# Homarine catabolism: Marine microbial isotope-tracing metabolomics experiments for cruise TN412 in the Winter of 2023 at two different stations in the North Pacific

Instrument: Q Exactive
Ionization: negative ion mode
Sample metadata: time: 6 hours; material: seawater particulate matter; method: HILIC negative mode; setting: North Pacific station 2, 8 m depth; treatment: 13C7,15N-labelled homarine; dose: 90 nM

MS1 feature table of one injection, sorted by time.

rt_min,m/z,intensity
7.96,97.003,4.2e4
7.98,293.176,4.1e4
8.01,96.969,4.7e4
8.02,130.086,9.7e4
8.04,100.003,4.5e4
8.05,178.071,2.4e5
8.10,95.024,4.6e5
8.10,202.073,4.6e5
8.10,144.056,4.4e5
8.10,108.019,4.1e5
8.10,121.040,4.1e5
8.10,149.046,3.9e5
8.10,138.066,3.5e5
8.10,108.056,3.4e5
8.10,225.089,3.3e5
8.10,93.008,3.2e5
8.10,184.062,3.1e5
8.10,160.062,3.0e5
8.10,185.083,2.9e5
8.10,96.056,2.9e5
8.10,216.089,2.9e5
8.10,161.046,2.9e5
8.10,89.013,2.9e5
8.10,134.071,2.8e5
8.10,125.035,2.8e5
8.10,160.051,2.7e5
8.10,133.040,2.7e5
8.10,187.062,2.7e5
8.10,179.057,2.7e5
8.10,173.046,2.7e5
8.10,174.078,2.6e5
8.10,87.044,2.6e5
8.10,67.029,2.6e5
8.10,116.024,2.6e5
8.10,201.078,2.5e5
8.10,146.035,2.5e5
8.10,162.078,2.5e5
8.10,94.040,2.5e5
8.10,158.046,2.4e5
8.10,97.040,2.4e5
8.10,116.071,2.4e5
8.10,137.035,2.4e5
8.10,190.073,2.4e5
8.10,161.082,2.4e5
8.10,76.987,2.3e5
8.10,210.078,2.2e5
8.10,119.060,2.2e5
8.10,191.093,2.2e5
8.10,99.019,2.2e5
8.10,204.089,2.2e5
8.10,152.046,2.1e5
8.10,166.061,2.1e5
8.10,151.062,2.0e5
8.10,148.062,2.0e5
8.10,69.008,2.0e5
8.10,158.072,1.9e5
8.10,84.019,1.9e5
8.10,156.056,1.9e5
8.10,183.067,1.9e5
8.10,196.062,1.8e5
8.10,104.024,1.8e5
8.10,117.020,1.8e5
8.10,150.030,1.7e5
8.10,228.089,1.7e5
8.10,243.100,1.7e5
8.10,164.082,1.6e5
8.10,193.073,1.6e5
8.10,111.019,1.6e5
8.10,139.050,1.6e5
8.10,211.073,1.6e5
8.10,239.105,1.6e5
8.10,178.061,1.6e5
8.10,176.082,1.6e5
8.10,135.030,1.6e5
8.10,147.030,1.5e5
8.10,230.105,1.5e5
8.10,203.093,1.5e5
8.10,112.040,1.5e5
8.10,138.030,1.5e5
8.10,123.067,1.5e5
8.10,158.035,1.4e5
8.10,127.050,1.4e5
8.10,205.073,1.4e5
8.10,143.035,1.4e5
8.10,141.001,1.4e5
8.10,188.057,1.3e5
8.10,167.057,1.3e5
8.10,94.029,1.3e5
8.10,142.040,1.3e5
8.10,200.057,1.3e5
8.10,229.084,1.2e5
8.10,95.060,1.2e5
8.10,98.035,1.2e5
8.10,187.073,1.2e5
8.10,191.057,1.2e5
8.10,96.008,1.2e5
8.10,110.024,1.2e5
8.10,123.019,1.1e5
8.10,139.061,1.1e5
8.10,72.992,1.1e5
8.10,227.105,1.1e5
8.10,140.045,1.1e5
8.10,170.047,1.1e5
8.10,117.045,9.2e4
8.10,242.104,9.1e4
8.10,119.035,9.1e4
8.10,115.029,8.9e4
8.10,151.050,8.7e4
8.10,80.024,7.4e4
8.10,135.019,7.3e4
8.10,256.085,7.3e4
8.10,180.077,6.7e4
8.10,84.990,5.9e4
8.10,164.034,5.4e4
8.10,61.036,5.2e4
8.10,190.062,5.0e4
8.10,199.062,4.7e4
8.10,151.039,4.4e4
8.11,110.035,3.8e5
8.11,65.997,3.4e5
8.11,237.089,7.1e4
8.11,93.045,5.8e4
8.17,129.031,7.9e4
8.17,114.935,4.8e4
8.21,134.048,1.2e5
8.21,61.027,5.2e4
8.21,190.009,4.5e4
8.22,214.080,1.4e5
8.22,150.016,9.8e4
8.24,162.041,1.8e5
8.24,159.029,1.3e5
8.24,106.980,7.0e4
8.27,186.965,4.8e4
8.27,209.969,4.2e4
8.27,125.990,4.2e4
8.29,79.956,1.4e5
8.29,115.039,5.7e4
8.29,146.972,5.1e4
8.29,144.957,4.8e4
8.29,137.940,4.2e4
8.30,106.980,8.7e4
8.30,117.020,7.6e4
8.30,107.037,7.3e4
8.30,196.062,4.4e4
8.32,61.001,2.5e5
8.33,179.057,1.2e5
8.33,201.078,7.4e4
8.33,61.027,6.6e4
8.33,151.050,5.4e4
8.33,87.019,4.5e4
8.35,210.059,1.1e5
8.35,211.912,7.2e4
8.35,212.235,5.7e4
8.35,78.918,4.2e4
8.36,139.016,3.1e5
8.36,61.017,2.7e5
8.36,109.005,8.1e4
8.38,146.965,8.9e4
8.38,170.996,8.5e4
8.41,214.080,1.6e5
8.41,73.016,4.4e4
8.43,267.074,1.7e5
8.46,61.004,8.0e4
8.46,149.035,4.5e4
8.46,203.082,4.3e4
8.49,147.030,4.1e4
8.50,149.046,2.0e5
8.50,198.078,1.4e5
8.50,230.105,5.0e4
8.50,143.035,4.3e4
8.53,228.089,5.4e4
8.53,148.112,4.4e4
8.53,184.007,4.2e4
8.55,89.013,1.3e5
8.55,200.057,6.5e4
8.55,239.105,5.6e4
8.55,211.073,5.1e4
8.55,169.051,4.7e4
8.55,243.100,4.4e4
8.56,146.045,7.7e4
8.56,109.051,4.1e4
8.60,196.062,5.7e4
8.60,155.036,4.5e4
8.60,176.057,4.3e4
8.61,77.968,5.1e4
8.61,180.077,4.5e4
8.61,96.044,4.1e4
8.63,84.027,6.7e4
8.63,94.040,6.6e4
8.63,76.003,5.2e4
8.63,123.067,4.5e4
8.63,176.082,4.2e4
8.63,147.056,4.2e4
8.67,61.017,2.0e5
8.67,211.912,6.1e4
8.69,312.012,5.1e4
8.69,116.034,4.5e4
8.70,75.008,4.6e5
8.70,61.017,4.0e5
8.70,179.106,4.8e4
